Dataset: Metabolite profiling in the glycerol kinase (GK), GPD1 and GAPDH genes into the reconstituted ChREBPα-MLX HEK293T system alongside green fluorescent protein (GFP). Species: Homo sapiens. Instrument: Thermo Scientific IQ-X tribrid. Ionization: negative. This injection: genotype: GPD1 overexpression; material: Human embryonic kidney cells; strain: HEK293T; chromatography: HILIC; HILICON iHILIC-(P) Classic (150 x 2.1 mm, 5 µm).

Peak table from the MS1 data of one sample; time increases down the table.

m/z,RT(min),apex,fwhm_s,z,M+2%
102.019,14.68,5.9e4,10,-,-
100.989,14.74,2.4e4,19,-,-
74.962,14.77,2.3e4,8,-,-
84.991,14.79,2.3e4,18,-,-
129.017,14.82,3.2e4,18,-,-
122.970,14.82,2.9e4,19,-,-
180.926,14.82,2.5e4,18,-,-
124.972,14.82,1.4e4,18,-,-
246.898,14.85,1.6e4,14,-,-
168.961,14.85,1.4e4,14,-,-
930.688,14.88,4.5e4,13,1,-
164.956,14.88,2.2e4,24,-,-
789.403,14.88,2.0e4,10,-,-
229.966,14.88,1.9e4,21,-,-
230.927,14.88,1.8e4,21,-,-
196.955,14.88,1.8e4,19,-,-
738.757,14.90,7.8e4,11,1,-
272.922,14.90,7.7e4,19,-,-
579.810,14.90,6.6e4,11,1,-
791.739,14.90,5.1e4,11,-,-
484.850,14.90,3.2e4,16,-,-
453.850,14.90,3.1e4,11,-,-
683.439,14.90,2.5e4,10,-,-
666.280,14.90,2.3e4,11,2,-
296.919,14.90,2.2e4,19,-,-
767.413,14.90,2.2e4,10,-,-
613.298,14.90,1.9e4,11,-,-
294.896,14.90,1.8e4,6,-,-
571.820,14.90,1.7e4,14,-,-
633.294,14.90,1.7e4,10,2,-
838.056,14.90,1.5e4,8,-,-
335.930,14.90,1.5e4,16,-,-
356.904,14.90,1.5e4,14,-,-
546.824,14.93,2.3e5,14,1,4
824.724,14.93,1.9e5,13,1,4
718.760,14.93,1.8e5,11,1,-
665.778,14.93,1.2e5,11,1,-
632.792,14.93,1.1e5,11,1,-
685.774,14.93,9.6e4,11,1,-
559.814,14.93,9.3e4,11,1,-
